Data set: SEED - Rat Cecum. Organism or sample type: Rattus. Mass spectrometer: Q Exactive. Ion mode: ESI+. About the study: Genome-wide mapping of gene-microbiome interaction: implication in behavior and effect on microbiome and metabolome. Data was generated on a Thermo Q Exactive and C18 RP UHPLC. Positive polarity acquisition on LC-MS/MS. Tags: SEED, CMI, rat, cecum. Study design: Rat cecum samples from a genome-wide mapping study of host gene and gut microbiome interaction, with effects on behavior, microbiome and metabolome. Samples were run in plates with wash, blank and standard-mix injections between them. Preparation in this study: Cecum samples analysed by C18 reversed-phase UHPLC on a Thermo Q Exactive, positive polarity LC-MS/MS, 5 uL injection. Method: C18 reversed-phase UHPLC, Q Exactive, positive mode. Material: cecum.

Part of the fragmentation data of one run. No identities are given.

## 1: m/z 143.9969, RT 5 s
84.960 (100), 120.024 (37), 122.019 (37), 102.970 (19), 97.008 (10), 121.966 (9), 102.949 (5), 120.981 (4), 84.938 (4)

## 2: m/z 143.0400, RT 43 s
120.024 (100), 84.960 (88), 97.008 (23), 102.970 (16), 102.013 (7), 120.981 (6), 86.097 (5), 78.997 (3), 60.987 (2)

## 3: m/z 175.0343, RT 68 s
146.060 (100), 147.063 (15), 175.034 (11), 151.938 (6), 60.050 (2)

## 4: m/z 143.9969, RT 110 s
84.960 (100), 120.024 (51), 122.019 (46), 97.008 (17), 102.970 (14), 121.966 (14), 102.013 (4), 120.981 (4), 78.997 (2)

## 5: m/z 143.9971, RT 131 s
84.960 (100), 120.024 (72), 122.019 (61), 121.966 (31), 97.008 (24), 102.970 (19), 78.997 (6), 102.013 (5), 62.930 (3), 120.981 (2)

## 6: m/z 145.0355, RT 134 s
122.019 (100), 121.966 (34), 84.960 (15), 62.929 (7), 97.008 (7)

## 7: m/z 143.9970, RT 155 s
84.960 (100), 120.024 (80), 122.019 (78), 121.966 (45), 97.008 (26), 102.970 (15), 72.081 (11), 62.929 (9), 78.997 (9), 60.958 (4), 102.013 (4), 60.987 (3), 120.981 (3), 103.054 (2), 121.027 (2)

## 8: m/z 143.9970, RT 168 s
122.019 (100), 120.024 (95), 84.960 (94), 121.966 (57), 97.008 (27), 102.970 (14), 62.929 (9), 78.997 (8), 60.958 (6), 102.013 (6), 103.956 (3), 121.027 (3), 60.987 (3), 120.981 (3), 117.070 (2), 103.054 (2), 56.965 (2)

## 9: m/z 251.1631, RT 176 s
251.161 (100), 81.070 (12), 179.107 (10), 134.106 (9), 88.917 (7), 135.081 (7), 58.080 (6)

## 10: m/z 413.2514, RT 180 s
413.253 (100), 120.045 (11), 86.097 (9), 220.771 (7), 70.066 (7)

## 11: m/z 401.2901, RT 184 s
401.287 (100), 86.097 (40), 169.169 (7), 63.917 (5)

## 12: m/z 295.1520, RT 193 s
295.151 (100), 277.144 (7), 256.036 (6), 270.806 (6), 278.000 (6)

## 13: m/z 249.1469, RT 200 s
231.080 (100), 249.145 (65), 221.096 (60), 235.075 (49), 219.080 (35), 207.081 (15), 232.086 (13), 84.048 (9), 89.889 (8), 75.041 (7), 58.010 (7), 55.922 (7)

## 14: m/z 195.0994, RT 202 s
113.964 (100), 131.974 (40), 71.952 (35), 135.044 (23), 72.937 (20), 130.989 (12), 112.978 (11), 58.066 (8), 90.948 (5), 195.101 (5), 136.048 (4), 112.968 (3)

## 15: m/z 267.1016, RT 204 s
267.099 (100), 249.090 (53), 225.091 (40), 221.096 (31), 107.049 (26), 249.148 (7), 207.081 (7), 173.060 (6), 239.108 (6), 145.065 (5), 197.096 (4), 175.149 (4), 210.069 (4), 157.061 (4), 250.093 (4), 223.075 (4), 100.074 (3), 69.094 (3), 59.059 (3), 68.022 (3)

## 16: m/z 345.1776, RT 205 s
327.168 (100), 273.167 (73), 190.084 (24), 328.171 (9), 202.083 (8), 178.083 (7), 327.914 (6), 122.011 (6), 70.091 (5), 191.084 (5), 77.944 (4), 76.955 (4)

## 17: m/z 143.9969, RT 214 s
122.019 (100), 84.960 (84), 121.966 (81), 120.024 (79), 97.008 (25), 62.930 (17), 102.971 (12), 103.956 (12), 60.958 (8), 103.054 (8), 78.997 (4), 117.070 (4), 102.013 (4), 79.018 (4), 120.981 (3), 128.062 (2)

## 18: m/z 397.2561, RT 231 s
397.257 (100), 272.128 (20), 126.092 (2), 273.134 (2), 323.029 (2), 67.898 (1), 60.961 (1)

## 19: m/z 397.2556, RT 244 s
397.256 (100), 379.299 (10), 133.101 (9), 272.129 (9), 95.085 (7), 166.087 (6), 183.118 (6), 81.070 (6), 72.915 (5), 67.980 (5)

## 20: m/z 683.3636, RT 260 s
266.102 (100), 194.117 (67), 220.096 (30), 303.170 (30), 204.102 (29), 126.091 (21), 319.201 (10), 168.103 (8), 391.186 (8), 380.135 (8), 178.086 (8), 192.102 (7), 312.374 (6), 105.883 (6), 97.019 (5), 57.996 (5)

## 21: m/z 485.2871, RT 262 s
485.281 (100), 467.274 (15), 214.830 (4), 182.843 (4), 108.130 (4)

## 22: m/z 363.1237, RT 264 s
363.124 (100), 283.130 (21), 261.148 (9), 243.138 (6), 99.044 (3), 284.133 (1), 215.143 (1), 102.982 (1), 147.079 (1), 290.033 (1)

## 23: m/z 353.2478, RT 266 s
335.237 (100), 157.101 (81), 211.148 (61), 159.117 (48), 95.085 (45), 81.070 (40), 183.117 (39), 197.133 (37), 107.085 (32), 145.101 (29), 131.085 (20), 109.101 (19), 225.164 (19), 317.225 (18), 311.201 (18), 169.101 (17), 119.086 (17), 185.132 (16), 105.070 (16), 171.117 (16), 93.070 (15), 253.158 (14), 253.196 (14), 121.101 (14), 199.148 (13), 235.147 (13), 143.086 (12), 252.186 (12), 195.116 (12), 133.101 (12), 261.164 (12), 83.086 (11), 239.178 (11), 175.111 (10), 147.116 (10), 209.133 (10)

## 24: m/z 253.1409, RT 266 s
253.140 (100), 232.829 (6), 104.004 (6), 115.987 (6)

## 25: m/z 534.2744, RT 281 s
465.253 (100), 447.242 (35), 466.255 (19), 429.232 (10), 511.256 (9), 120.162 (4)

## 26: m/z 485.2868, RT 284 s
485.283 (100), 467.276 (37), 332.909 (3), 156.830 (2), 81.001 (2), 63.907 (2)

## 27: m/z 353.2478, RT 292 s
335.238 (100), 157.101 (56), 159.117 (53), 211.148 (48), 171.117 (31), 95.086 (30), 173.133 (29), 317.226 (28), 145.101 (28), 81.070 (26), 197.133 (23), 107.085 (22), 225.163 (22), 143.086 (22), 133.101 (21), 125.096 (21), 147.116 (21), 336.240 (20), 121.101 (20), 119.086 (20), 93.070 (19), 252.187 (18), 183.117 (18), 105.070 (18), 175.111 (18), 123.081 (17), 199.148 (11), 129.070 (11), 253.157 (11), 185.132 (10), 169.101 (10), 297.184 (10), 295.206 (9), 223.149 (9), 135.117 (9), 229.158 (9)

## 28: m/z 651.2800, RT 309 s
365.116 (100), 180.102 (51), 359.105 (26), 347.106 (23), 305.091 (6), 472.189 (5), 96.994 (5), 282.033 (5), 651.270 (5), 205.201 (4), 100.956 (4), 71.883 (3)

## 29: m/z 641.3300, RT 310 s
224.066 (100), 337.150 (60), 212.066 (33), 315.168 (15), 349.150 (11), 338.152 (8), 225.070 (5), 202.084 (3), 456.845 (2)

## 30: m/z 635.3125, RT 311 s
349.144 (100), 367.156 (12), 510.226 (11), 224.060 (10), 456.216 (8), 331.134 (8), 179.144 (6), 116.107 (6)

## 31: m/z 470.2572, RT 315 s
447.242 (100), 429.230 (32), 448.246 (20), 80.948 (4), 109.101 (3), 330.287 (2), 87.082 (2), 410.148 (2)

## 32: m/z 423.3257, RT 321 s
423.323 (100), 161.133 (60), 119.086 (53), 145.101 (46), 95.086 (45), 133.101 (41), 187.148 (40), 173.132 (39), 107.085 (35), 109.101 (29), 147.117 (28), 201.164 (28), 105.070 (17), 159.117 (16), 81.070 (16), 149.133 (15), 135.117 (13), 121.101 (13), 189.164 (13), 199.148 (12), 175.148 (11), 171.117 (11), 185.132 (10), 163.148 (10), 203.179 (9), 169.101 (9), 93.070 (9), 276.848 (8), 83.086 (8), 125.096 (8), 381.465 (8), 379.278 (7), 193.123 (7), 58.982 (6), 50.900 (5)

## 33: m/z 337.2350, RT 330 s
337.232 (100), 209.132 (17), 319.240 (13), 95.086 (8), 148.974 (7), 111.082 (7), 59.068 (6), 52.046 (5)

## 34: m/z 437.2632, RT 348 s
437.263 (100), 348.261 (6)

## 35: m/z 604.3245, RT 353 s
214.047 (100), 413.266 (14), 604.326 (14), 215.050 (4), 390.339 (4), 325.660 (3), 558.735 (3), 404.177 (3), 83.941 (3), 74.104 (2), 120.988 (2)

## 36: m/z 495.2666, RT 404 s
449.235 (100), 431.224 (76), 413.214 (33), 104.107 (28), 450.238 (14), 467.247 (13), 409.185 (12), 184.073 (11), 384.128 (7), 370.282 (7), 109.882 (7), 168.111 (6), 90.879 (6)

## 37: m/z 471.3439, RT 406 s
471.348 (100), 453.334 (11), 239.761 (7), 51.037 (6)

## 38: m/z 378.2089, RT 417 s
337.182 (100), 355.193 (47), 335.166 (31), 338.184 (15), 356.197 (7), 333.151 (7), 378.209 (4), 353.178 (4), 72.938 (3), 336.170 (3), 257.080 (2)

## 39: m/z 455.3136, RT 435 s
455.312 (100), 355.261 (22), 437.512 (3), 79.894 (3)

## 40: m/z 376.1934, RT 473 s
335.167 (100), 333.151 (20), 336.170 (14), 331.135 (5)
